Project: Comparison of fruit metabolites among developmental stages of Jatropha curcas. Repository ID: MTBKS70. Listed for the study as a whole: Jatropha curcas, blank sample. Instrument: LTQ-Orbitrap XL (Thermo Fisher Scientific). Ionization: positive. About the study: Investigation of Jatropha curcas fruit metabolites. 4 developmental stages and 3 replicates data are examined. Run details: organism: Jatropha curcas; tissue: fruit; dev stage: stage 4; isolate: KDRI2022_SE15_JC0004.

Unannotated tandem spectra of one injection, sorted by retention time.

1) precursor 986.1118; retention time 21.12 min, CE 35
337.0549 : 0.034
780.9559 : 0.057
798.9087 : 1.000
800.0455 : 0.037

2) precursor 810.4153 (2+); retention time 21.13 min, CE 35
666.0337 : 0.234
680.0457 : 0.910
722.6153 : 0.245
736.3643 : 1.000
737.0376 : 0.757
787.7988 : 0.142
801.8093 : 0.564
1065.3923 : 0.153
1164.4521 : 0.345
1165.5339 : 0.178

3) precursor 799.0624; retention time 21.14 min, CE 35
235.0352 : 0.033
245.1118 : 0.042
273.0452 : 0.058
275.2119 : 0.032
319.0524 : 0.113
337.0441 : 1.000
338.0873 : 0.109
463.1514 : 0.072
780.8998 : 0.092
782.0959 : 0.030

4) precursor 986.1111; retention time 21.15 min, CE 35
337.0141 : 0.030
780.9889 : 0.056
798.9136 : 1.000
799.7671 : 0.014

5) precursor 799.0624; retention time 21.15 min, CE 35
235.0716 : 0.035
245.1452 : 0.041
273.0219 : 0.048
275.0411 : 0.035
319.0585 : 0.107
337.0464 : 1.000
338.0857 : 0.133
463.0024 : 0.072
780.8986 : 0.076
781.9677 : 0.038

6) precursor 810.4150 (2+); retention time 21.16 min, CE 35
679.7857 : 0.520
680.4595 : 0.412
722.5980 : 0.238
736.3613 : 1.000
737.0112 : 0.634
788.0501 : 0.249
801.9573 : 0.661
1164.4407 : 0.336
1165.4583 : 0.167
1221.4927 : 0.169

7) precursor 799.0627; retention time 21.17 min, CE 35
235.0768 : 0.036
245.0123 : 0.042
273.0037 : 0.044
275.0521 : 0.045
301.0193 : 0.032
319.0026 : 0.088
337.0073 : 1.000
338.0596 : 0.104
462.9744 : 0.062
780.9250 : 0.077

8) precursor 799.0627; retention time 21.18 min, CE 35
235.0488 : 0.035
245.0683 : 0.048
273.0140 : 0.054
275.1126 : 0.040
319.0036 : 0.095
337.0333 : 1.000
338.0648 : 0.130
445.0404 : 0.038
463.0715 : 0.063
780.9313 : 0.101

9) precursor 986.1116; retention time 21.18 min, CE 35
337.0897 : 0.028
780.9417 : 0.048
798.9575 : 1.000
800.0266 : 0.013

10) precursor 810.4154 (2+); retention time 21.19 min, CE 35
679.7759 : 0.476
680.4943 : 0.407
722.6031 : 0.211
736.3441 : 1.000
737.0588 : 0.730
788.1645 : 0.238
801.7822 : 0.591
1065.4277 : 0.139
1164.4136 : 0.298
1165.5176 : 0.171

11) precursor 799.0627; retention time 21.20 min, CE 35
235.1482 : 0.043
244.9956 : 0.036
272.9700 : 0.068
275.1152 : 0.044
318.9853 : 0.110
337.0266 : 1.000
338.0432 : 0.121
445.0653 : 0.033
463.0317 : 0.073
780.9388 : 0.097

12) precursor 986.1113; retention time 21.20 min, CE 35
337.0612 : 0.031
781.0240 : 0.051
796.9521 : 0.011
798.9153 : 1.000
799.9429 : 0.013

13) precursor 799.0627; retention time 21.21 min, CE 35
245.0901 : 0.041
272.9929 : 0.049
275.1320 : 0.037
319.0306 : 0.108
337.0752 : 1.000
338.0110 : 0.140
444.9787 : 0.039
463.0372 : 0.065
780.8433 : 0.089
781.9390 : 0.035

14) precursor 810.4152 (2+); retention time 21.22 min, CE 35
666.0431 : 0.148
679.7684 : 0.277
680.4781 : 0.227
722.6603 : 0.117
736.6521 : 1.000
788.5855 : 0.088
801.7499 : 0.294
802.5084 : 0.087
1164.4563 : 0.177
1165.5105 : 0.108

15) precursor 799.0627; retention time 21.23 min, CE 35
235.0084 : 0.040
245.0159 : 0.044
273.0068 : 0.053
275.0555 : 0.059
301.0048 : 0.032
319.0410 : 0.114
337.0344 : 1.000
338.1539 : 0.108
463.0296 : 0.064
780.8780 : 0.110

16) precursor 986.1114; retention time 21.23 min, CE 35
337.0396 : 0.026
781.0599 : 0.050
798.8711 : 1.000
799.9067 : 0.021

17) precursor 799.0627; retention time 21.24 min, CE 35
245.0130 : 0.034
247.0031 : 0.035
273.0311 : 0.050
275.1549 : 0.040
318.9896 : 0.104
337.0365 : 1.000
338.0365 : 0.124
445.0660 : 0.039
463.0312 : 0.059
780.8907 : 0.085

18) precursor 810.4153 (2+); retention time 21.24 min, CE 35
666.0292 : 0.153
679.9993 : 0.486
722.6006 : 0.155
736.5361 : 1.000
737.4918 : 0.077
788.5173 : 0.089
801.9317 : 0.403
1065.4519 : 0.092
1164.4795 : 0.163
1165.3899 : 0.130

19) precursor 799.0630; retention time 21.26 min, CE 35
235.0641 : 0.039
245.1070 : 0.044
273.0313 : 0.052
275.1534 : 0.052
319.0208 : 0.106
337.0635 : 1.000
338.0259 : 0.107
445.0261 : 0.046
463.0244 : 0.070
780.9179 : 0.100

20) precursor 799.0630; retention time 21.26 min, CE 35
235.0418 : 0.037
245.0937 : 0.035
273.1036 : 0.053
275.0926 : 0.037
319.0031 : 0.090
337.0090 : 1.000
338.0264 : 0.136
463.0515 : 0.059
780.9471 : 0.084
781.9632 : 0.031

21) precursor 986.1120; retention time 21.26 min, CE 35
336.9987 : 0.025
780.9176 : 0.051
798.9181 : 1.000
799.9669 : 0.030

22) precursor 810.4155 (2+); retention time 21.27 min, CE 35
666.0494 : 0.237
679.7597 : 0.568
680.4595 : 0.461
722.6540 : 0.198
736.2858 : 1.000
736.9692 : 0.922
788.5809 : 0.161
801.9194 : 0.748
1065.3851 : 0.163
1164.5132 : 0.403

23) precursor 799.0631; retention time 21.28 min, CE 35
245.0207 : 0.039
272.9814 : 0.048
275.1456 : 0.043
319.0141 : 0.124
337.0353 : 1.000
338.0715 : 0.101
445.0507 : 0.034
463.0430 : 0.058
780.9639 : 0.088
781.9759 : 0.035

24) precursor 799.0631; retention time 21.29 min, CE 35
235.0823 : 0.036
245.0774 : 0.033
273.0138 : 0.055
275.0871 : 0.043
319.0228 : 0.092
337.0539 : 1.000
338.0649 : 0.118
445.0270 : 0.034
463.0477 : 0.062
780.8989 : 0.098

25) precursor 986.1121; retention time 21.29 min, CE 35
337.0977 : 0.026
780.9402 : 0.046
798.9052 : 1.000
799.8430 : 0.022

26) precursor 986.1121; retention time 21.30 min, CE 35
337.1448 : 0.048
338.1483 : 0.028
781.2664 : 0.034
782.2357 : 0.027
799.0031 : 0.326
799.9707 : 1.000
800.6301 : 0.029
923.3395 : 0.020
968.8906 : 0.024

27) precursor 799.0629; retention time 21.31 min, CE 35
244.9942 : 0.042
272.9707 : 0.064
275.1719 : 0.041
301.0310 : 0.043
319.0923 : 0.119
337.0274 : 1.000
338.0532 : 0.114
445.0076 : 0.040
463.0670 : 0.071
780.8906 : 0.112

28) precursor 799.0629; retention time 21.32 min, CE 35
245.0665 : 0.035
273.0409 : 0.053
275.0914 : 0.044
319.0595 : 0.091
337.0469 : 1.000
338.0999 : 0.141
445.0580 : 0.032
463.0767 : 0.066
780.9402 : 0.090
781.8951 : 0.032

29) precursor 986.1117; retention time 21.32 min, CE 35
337.0559 : 0.030
781.1038 : 0.040
798.9174 : 1.000
800.0767 : 0.017

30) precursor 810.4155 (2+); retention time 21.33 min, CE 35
666.0923 : 0.219
680.0479 : 0.885
736.3823 : 1.000
737.0006 : 0.734
788.0743 : 0.250
801.7252 : 0.465
1065.4604 : 0.157
1164.4381 : 0.323
1165.4305 : 0.192
1221.5430 : 0.145

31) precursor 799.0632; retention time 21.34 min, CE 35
273.0293 : 0.049
275.1182 : 0.043
301.0482 : 0.036
319.0042 : 0.112
337.0283 : 1.000
338.0665 : 0.095
444.9781 : 0.045
463.0282 : 0.070
780.9713 : 0.104
781.9861 : 0.033

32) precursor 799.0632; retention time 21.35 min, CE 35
235.0042 : 0.032
245.0859 : 0.037
273.0685 : 0.063
275.0619 : 0.039
319.0040 : 0.102
337.0149 : 1.000
338.0374 : 0.134
444.9817 : 0.033
463.0519 : 0.052
780.8455 : 0.107

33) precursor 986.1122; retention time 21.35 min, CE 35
337.1446 : 0.028
780.9064 : 0.042
798.8801 : 1.000
799.9281 : 0.018

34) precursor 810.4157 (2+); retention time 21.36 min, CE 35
666.0361 : 0.142
679.9991 : 0.548
722.6406 : 0.141
736.5654 : 1.000
737.4553 : 0.089
788.0301 : 0.122
801.7803 : 0.319
1164.4816 : 0.213
1165.4725 : 0.112
1221.4694 : 0.099

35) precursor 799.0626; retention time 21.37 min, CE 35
273.0790 : 0.063
275.0613 : 0.052
301.0665 : 0.034
318.9808 : 0.102
337.0215 : 1.000
338.1270 : 0.105
445.0040 : 0.031
463.0659 : 0.059
780.9289 : 0.096
781.9158 : 0.040

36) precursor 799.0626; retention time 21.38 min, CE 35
245.0303 : 0.044
273.1237 : 0.049
275.1211 : 0.044
319.0410 : 0.092
336.9810 : 1.000
338.0107 : 0.136
444.9614 : 0.034
463.0109 : 0.053
780.9664 : 0.104
781.9495 : 0.035

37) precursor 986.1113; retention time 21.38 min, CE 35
337.0092 : 0.023
780.9293 : 0.043
798.9022 : 1.000
799.8564 : 0.030

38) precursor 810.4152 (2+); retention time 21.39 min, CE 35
666.0450 : 0.268
679.8757 : 0.556
680.5083 : 0.354
722.5912 : 0.244
736.3958 : 1.000
737.0056 : 0.742
788.0689 : 0.255
801.8218 : 0.602
1164.4539 : 0.365
1165.5360 : 0.185

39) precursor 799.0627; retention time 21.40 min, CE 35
245.0049 : 0.040
273.0228 : 0.059
275.0508 : 0.045
301.0553 : 0.037
318.9878 : 0.116
337.0622 : 1.000
338.0397 : 0.099
463.0414 : 0.071
780.9464 : 0.110
782.0707 : 0.034

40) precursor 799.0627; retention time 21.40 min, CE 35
245.0231 : 0.042
272.9851 : 0.047
275.0635 : 0.048
301.0374 : 0.039
319.0316 : 0.103
337.0418 : 1.000
338.0748 : 0.134
444.9744 : 0.043
463.0474 : 0.055
780.9158 : 0.094

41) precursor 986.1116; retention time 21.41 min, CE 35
337.1329 : 0.026
780.9659 : 0.050
798.9719 : 1.000
799.8607 : 0.011

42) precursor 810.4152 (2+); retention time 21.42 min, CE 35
665.9048 : 0.106
680.0308 : 0.478
722.5607 : 0.125
736.5807 : 1.000
788.5057 : 0.093
801.7532 : 0.376
802.4745 : 0.113
1065.3754 : 0.093
1164.4963 : 0.214
1165.5349 : 0.113

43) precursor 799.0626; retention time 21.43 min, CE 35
245.0125 : 0.035
273.0358 : 0.059
275.0408 : 0.055
301.0524 : 0.032
319.0132 : 0.100
337.0478 : 1.000
338.0637 : 0.122
445.0260 : 0.033
463.0119 : 0.063
780.9571 : 0.098

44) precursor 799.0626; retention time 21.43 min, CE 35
245.0162 : 0.041
273.0537 : 0.055
275.0979 : 0.045
319.0507 : 0.111
337.0299 : 1.000
338.0768 : 0.136
444.9838 : 0.039
463.0498 : 0.071
780.9083 : 0.107
782.0073 : 0.038

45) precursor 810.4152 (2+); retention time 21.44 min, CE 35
666.0768 : 0.146
679.7781 : 0.317
680.4513 : 0.259
722.5604 : 0.121
736.5506 : 1.000
787.8484 : 0.099
801.9186 : 0.394
1164.4418 : 0.210
1165.5143 : 0.114
1221.4843 : 0.096

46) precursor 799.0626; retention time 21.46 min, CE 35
245.0559 : 0.031
273.0026 : 0.068
275.0672 : 0.058
301.0001 : 0.036
319.0265 : 0.099
337.0372 : 1.000
337.9792 : 0.101
444.9691 : 0.035
463.0796 : 0.067
780.9666 : 0.094

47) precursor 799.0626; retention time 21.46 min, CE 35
245.0329 : 0.039
273.0648 : 0.056
275.0401 : 0.044
318.9567 : 0.097
337.0005 : 1.000
338.0845 : 0.129
444.9593 : 0.030
463.0176 : 0.045
780.9429 : 0.098
781.9641 : 0.034

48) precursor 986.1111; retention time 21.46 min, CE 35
337.0798 : 0.023
781.0741 : 0.050
798.9332 : 1.000
799.7870 : 0.014

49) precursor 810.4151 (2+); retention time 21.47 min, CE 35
666.0825 : 0.131
679.7629 : 0.313
680.4609 : 0.251
722.6158 : 0.141
736.6004 : 1.000
787.8492 : 0.084
801.9119 : 0.363
1065.3948 : 0.093
1164.4459 : 0.198
1165.4619 : 0.105

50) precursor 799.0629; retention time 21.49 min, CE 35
244.9967 : 0.032
272.9631 : 0.057
275.0852 : 0.043
301.1171 : 0.030
319.0299 : 0.099
337.0366 : 1.000
338.1389 : 0.102
463.0684 : 0.059
780.9544 : 0.101
782.0706 : 0.032

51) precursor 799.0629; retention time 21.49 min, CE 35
245.0347 : 0.042
273.0150 : 0.054
275.0471 : 0.055
300.9886 : 0.036
319.0439 : 0.114
337.0339 : 1.000
338.0208 : 0.130
463.0520 : 0.066
780.9429 : 0.105
782.0026 : 0.039

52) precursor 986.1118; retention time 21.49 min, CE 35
336.9752 : 0.021
780.9489 : 0.046
798.8943 : 1.000

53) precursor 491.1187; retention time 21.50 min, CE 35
147.0997 : 0.047
321.1359 : 0.106
327.0291 : 0.028
420.3261 : 0.014
473.0716 : 1.000
474.2906 : 0.065

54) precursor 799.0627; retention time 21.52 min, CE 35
245.0633 : 0.034
273.0178 : 0.055
275.0959 : 0.049
301.0715 : 0.030
318.9932 : 0.100
337.0588 : 1.000
338.1323 : 0.109
445.0115 : 0.046
463.0164 : 0.067
780.9728 : 0.098

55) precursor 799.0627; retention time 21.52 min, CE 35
245.0285 : 0.036
273.1249 : 0.045
275.0621 : 0.044
319.0273 : 0.105
337.0069 : 1.000
338.0796 : 0.131
444.9795 : 0.041
463.0284 : 0.057
781.0206 : 0.101
782.0055 : 0.033

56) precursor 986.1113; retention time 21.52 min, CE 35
337.0871 : 0.022
780.9810 : 0.045
798.9500 : 1.000

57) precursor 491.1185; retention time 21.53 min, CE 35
147.1007 : 0.053
321.1272 : 0.124
326.9631 : 0.041
420.3214 : 0.012
473.0129 : 1.000
474.1763 : 0.057

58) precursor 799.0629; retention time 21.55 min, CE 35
245.0620 : 0.041
273.0693 : 0.059
275.1558 : 0.053
301.0592 : 0.037
318.9947 : 0.094
337.0540 : 1.000
337.9915 : 0.125
444.9558 : 0.036
463.0837 : 0.054
780.9708 : 0.092

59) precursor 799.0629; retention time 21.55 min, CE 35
273.0473 : 0.063
275.0564 : 0.051
301.0350 : 0.036
318.9799 : 0.107
337.0504 : 1.000
337.9930 : 0.138
445.0209 : 0.036
463.0129 : 0.057
780.8923 : 0.102
781.9464 : 0.042

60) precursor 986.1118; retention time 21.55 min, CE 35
337.0522 : 0.023
781.1232 : 0.043
798.9545 : 1.000

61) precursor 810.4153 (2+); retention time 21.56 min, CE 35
666.5095 : 0.140
680.0474 : 0.838
681.0088 : 0.165
736.3615 : 1.000
737.1063 : 0.943
788.0227 : 0.259
801.7414 : 0.233
1065.4351 : 0.141
1164.4417 : 0.278
1165.5211 : 0.181

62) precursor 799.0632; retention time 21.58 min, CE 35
245.0239 : 0.050
273.0782 : 0.051
275.0895 : 0.044
319.0609 : 0.102
337.0839 : 1.000
338.0209 : 0.118
445.0933 : 0.040
463.0263 : 0.056
780.9133 : 0.114
782.0391 : 0.041

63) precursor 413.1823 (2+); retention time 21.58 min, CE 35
381.4268 : 0.067
390.3752 : 1.000
391.2971 : 0.054
396.2624 : 0.096
399.2098 : 0.242
399.8521 : 0.140
404.1587 : 0.310
404.8148 : 0.149
738.1400 : 0.158
739.1618 : 0.067

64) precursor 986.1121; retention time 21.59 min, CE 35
337.0499 : 0.020
780.9702 : 0.038
798.9734 : 1.000

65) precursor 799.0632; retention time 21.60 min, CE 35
273.0430 : 0.074
275.0775 : 0.070
319.0586 : 0.143
320.0621 : 0.095
337.0287 : 1.000
338.1374 : 0.659
446.0790 : 0.056
463.0732 : 0.067
464.1923 : 0.073
782.0347 : 0.265

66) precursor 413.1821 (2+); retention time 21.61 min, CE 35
249.0932 : 0.078
381.3723 : 0.118
390.1592 : 1.000
390.8698 : 0.583
396.2561 : 0.130
399.3728 : 0.547
404.1391 : 0.498
404.8139 : 0.297
738.1633 : 0.237
739.2343 : 0.087

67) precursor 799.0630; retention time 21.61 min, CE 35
245.0629 : 0.038
272.9589 : 0.051
275.1727 : 0.048
300.9628 : 0.033
318.9938 : 0.101
337.0198 : 1.000
338.0311 : 0.106
463.0337 : 0.056
780.9772 : 0.094
782.0236 : 0.040

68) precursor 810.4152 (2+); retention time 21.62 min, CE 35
680.0662 : 0.495
681.0107 : 0.102
722.5936 : 0.144
736.5536 : 1.000
737.5916 : 0.207
788.0562 : 0.168
801.7332 : 0.146
1164.4922 : 0.220
1165.5015 : 0.101
1221.4957 : 0.084

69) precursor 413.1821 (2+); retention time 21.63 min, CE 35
249.0692 : 0.068
381.3907 : 0.066
390.3736 : 1.000
396.2378 : 0.108
399.1422 : 0.294
399.7641 : 0.111
404.3453 : 0.576
644.2415 : 0.049
738.1738 : 0.219
739.1984 : 0.075

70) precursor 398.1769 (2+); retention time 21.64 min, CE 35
219.1975 : 0.037
346.8818 : 0.077
369.8418 : 0.537
375.2190 : 1.000
375.9132 : 0.522
378.2397 : 0.039
384.2518 : 0.189
384.8776 : 0.068
389.3517 : 0.085
614.1569 : 0.096

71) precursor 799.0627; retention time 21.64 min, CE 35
245.1038 : 0.036
273.0551 : 0.059
275.0335 : 0.050
301.1082 : 0.030
319.0263 : 0.113
337.0500 : 1.000
338.0943 : 0.115
462.9768 : 0.057
780.2130 : 0.031
780.9866 : 0.099

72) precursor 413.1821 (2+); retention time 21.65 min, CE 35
381.3714 : 0.102
390.2401 : 1.000
390.9008 : 0.480
396.2298 : 0.129
399.3719 : 0.511
400.6034 : 0.081
404.2017 : 0.531
404.8743 : 0.184
738.2394 : 0.229
739.1911 : 0.094

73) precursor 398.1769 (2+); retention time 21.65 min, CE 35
346.8495 : 0.065
369.8255 : 0.388
370.8449 : 0.035
375.3500 : 1.000
376.3379 : 0.094
378.1163 : 0.038
384.3609 : 0.158
389.2729 : 0.064
614.1950 : 0.059
615.2743 : 0.032

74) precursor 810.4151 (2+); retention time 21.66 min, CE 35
665.9957 : 0.254
679.8022 : 0.475
680.5226 : 0.425
736.2888 : 0.974
736.9660 : 1.000
788.0865 : 0.259
801.7885 : 0.535
802.5610 : 0.156
1164.4517 : 0.309
1165.4385 : 0.167

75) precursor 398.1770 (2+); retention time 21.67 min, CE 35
346.8831 : 0.095
369.8925 : 0.636
370.7818 : 0.046
375.1928 : 1.000
375.8385 : 0.563
378.2485 : 0.046
384.2342 : 0.197
384.9645 : 0.063
389.3565 : 0.061
614.1813 : 0.090

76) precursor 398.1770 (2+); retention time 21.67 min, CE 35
346.8376 : 0.062
369.7284 : 0.314
370.4107 : 0.099
375.3925 : 1.000
376.3555 : 0.071
378.1483 : 0.035
384.3794 : 0.172
389.1183 : 0.045
389.8966 : 0.032
614.1885 : 0.063

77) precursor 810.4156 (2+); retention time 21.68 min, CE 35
680.0728 : 0.484
681.1005 : 0.117
722.6092 : 0.123
736.5480 : 1.000
737.5230 : 0.198
788.0931 : 0.165
801.7281 : 0.123
1065.4014 : 0.088
1164.4279 : 0.185
1165.5066 : 0.108

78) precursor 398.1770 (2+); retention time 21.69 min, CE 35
347.4105 : 0.045
369.6808 : 0.275
370.3144 : 0.336
375.5335 : 1.000
376.3044 : 0.102
384.4730 : 0.215
389.0986 : 0.042
389.7017 : 0.048
614.1575 : 0.064
615.2631 : 0.053

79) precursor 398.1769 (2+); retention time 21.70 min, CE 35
346.8955 : 0.078
369.8343 : 0.564
370.7883 : 0.036
375.1805 : 1.000
375.8361 : 0.526
378.1554 : 0.035
384.4034 : 0.214
389.1198 : 0.058
614.2142 : 0.083
615.2711 : 0.037

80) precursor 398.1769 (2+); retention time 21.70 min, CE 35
219.0793 : 0.030
346.8375 : 0.059
369.8669 : 0.397
370.7702 : 0.035
375.3562 : 1.000
376.3322 : 0.091
384.1697 : 0.130
384.8719 : 0.067
389.0670 : 0.053
614.2095 : 0.075

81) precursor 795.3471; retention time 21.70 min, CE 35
299.1573 : 0.832
378.2585 : 0.122
537.1213 : 1.000
538.2012 : 0.213
540.2372 : 0.120
557.2595 : 0.142
760.2236 : 0.118
777.6619 : 0.230
778.2933 : 0.825
779.2118 : 0.346

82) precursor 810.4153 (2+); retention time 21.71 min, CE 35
666.0330 : 0.133
680.0620 : 0.552
681.0624 : 0.111
722.6580 : 0.129
736.5583 : 1.000
737.4973 : 0.206
788.0339 : 0.141
801.7150 : 0.148
1164.4351 : 0.204
1165.5088 : 0.132

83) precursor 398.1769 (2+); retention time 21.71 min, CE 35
182.1586 : 0.032
346.9976 : 0.057
370.0301 : 0.554
375.5363 : 1.000
384.2062 : 0.129
384.8372 : 0.097
389.0971 : 0.043
389.7816 : 0.050
614.1992 : 0.065
615.1786 : 0.042

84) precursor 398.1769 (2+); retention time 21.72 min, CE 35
346.6918 : 0.041
369.8759 : 0.422
370.7260 : 0.033
375.3954 : 1.000
376.4160 : 0.055
384.1824 : 0.127
384.9216 : 0.057
389.1212 : 0.039
614.2145 : 0.061
615.2686 : 0.029

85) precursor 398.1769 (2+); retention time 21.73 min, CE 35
219.0801 : 0.032
346.8424 : 0.079
369.8702 : 0.530
370.8712 : 0.039
375.2745 : 1.000
375.8822 : 0.401
378.1971 : 0.043
384.3435 : 0.199
389.2729 : 0.089
614.1845 : 0.085

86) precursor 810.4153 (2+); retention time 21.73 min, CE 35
666.0975 : 0.210
679.7877 : 0.445
680.4324 : 0.379
681.1352 : 0.157
736.2773 : 0.935
737.0430 : 1.000
788.5499 : 0.150
801.8469 : 0.249
1164.4181 : 0.297
1165.4404 : 0.207

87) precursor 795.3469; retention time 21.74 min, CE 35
299.1390 : 0.752
378.3062 : 0.105
396.2333 : 0.175
519.2946 : 0.120
537.1877 : 0.985
540.1401 : 0.160
557.1808 : 0.158
760.2874 : 0.106
777.5208 : 0.127
778.2144 : 1.000

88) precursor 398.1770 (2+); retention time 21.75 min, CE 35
182.0031 : 0.025
219.1508 : 0.024
346.8643 : 0.055
369.8337 : 0.401
375.3805 : 1.000
376.2646 : 0.044
384.3766 : 0.149
389.3654 : 0.044
614.2197 : 0.061
615.2151 : 0.024

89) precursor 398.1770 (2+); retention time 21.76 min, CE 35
219.1030 : 0.025
346.8610 : 0.047
369.8685 : 0.358
370.7437 : 0.031
375.3789 : 1.000
376.2563 : 0.069
378.3039 : 0.023
384.3329 : 0.197
389.2585 : 0.073
614.1848 : 0.073

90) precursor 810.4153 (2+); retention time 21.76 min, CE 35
679.8117 : 0.496
680.5584 : 0.432
723.2400 : 0.152
736.3961 : 1.000
737.0274 : 0.851
788.0714 : 0.241
801.8312 : 0.215
1164.4204 : 0.273
1165.4857 : 0.172
1221.4226 : 0.136

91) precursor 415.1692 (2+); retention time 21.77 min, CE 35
120.0629 : 0.212
266.1486 : 0.254
293.1143 : 0.516
401.1423 : 0.969
401.8065 : 0.248
536.0566 : 0.323
537.1901 : 1.000
682.2435 : 0.579
710.2034 : 0.644
711.2631 : 0.146

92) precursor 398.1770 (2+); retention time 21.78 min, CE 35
346.8425 : 0.075
369.8437 : 0.460
375.2484 : 1.000
375.8650 : 0.321
384.3076 : 0.278
389.3466 : 0.051
537.2139 : 0.049
614.1855 : 0.093
682.1611 : 0.046
710.1891 : 0.063

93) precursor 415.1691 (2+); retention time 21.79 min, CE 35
120.0447 : 0.175
266.2206 : 0.231
293.1054 : 0.371
401.3640 : 1.000
535.9885 : 0.226
537.1545 : 0.733
538.2248 : 0.209
682.2189 : 0.433
710.1985 : 0.503
711.1887 : 0.142

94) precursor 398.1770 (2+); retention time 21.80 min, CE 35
259.1497 : 0.091
369.8600 : 0.375
375.3537 : 1.000
384.3250 : 0.419
389.3471 : 0.100
537.1729 : 0.176
614.2170 : 0.081
682.1749 : 0.148
710.1304 : 0.230
711.1318 : 0.073

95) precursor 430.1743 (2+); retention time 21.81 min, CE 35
249.1269 : 0.298
373.1373 : 0.185
407.1793 : 1.000
407.8647 : 0.659
412.2203 : 0.277
416.1954 : 0.276
416.8687 : 0.202
421.3203 : 0.912
772.1964 : 0.685
773.2177 : 0.250

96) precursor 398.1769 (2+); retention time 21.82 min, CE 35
259.1727 : 0.303
369.8529 : 0.624
375.2055 : 1.000
375.8100 : 0.517
384.3033 : 0.962
537.1752 : 0.664
538.1933 : 0.190
682.1832 : 0.507
710.1616 : 0.760
711.1867 : 0.308

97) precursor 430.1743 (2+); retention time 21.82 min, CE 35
249.0911 : 0.203
407.3866 : 1.000
408.4251 : 0.120
412.2729 : 0.215
416.2143 : 0.257
416.9236 : 0.086
421.1506 : 0.487
421.7556 : 0.183
772.1494 : 0.454
773.1838 : 0.184

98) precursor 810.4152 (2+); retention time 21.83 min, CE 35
679.7892 : 0.462
680.5065 : 0.519
722.5906 : 0.232
736.2798 : 0.937
736.9997 : 1.000
787.8724 : 0.165
788.7379 : 0.151
802.0126 : 0.174
1164.4320 : 0.322
1165.4767 : 0.185

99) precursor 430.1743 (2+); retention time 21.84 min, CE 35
249.0952 : 0.203
339.8263 : 0.080
373.2467 : 0.095
407.3474 : 1.000
412.2306 : 0.224
416.1274 : 0.225
416.8834 : 0.124
421.3241 : 0.682
772.1022 : 0.484
773.1572 : 0.209

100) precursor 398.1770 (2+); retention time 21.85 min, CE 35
259.1028 : 0.303
369.8077 : 0.306
375.3227 : 0.782
384.3922 : 0.906
537.1594 : 0.806
538.2563 : 0.236
682.2278 : 0.626
683.3010 : 0.270
710.1203 : 1.000
711.1811 : 0.374
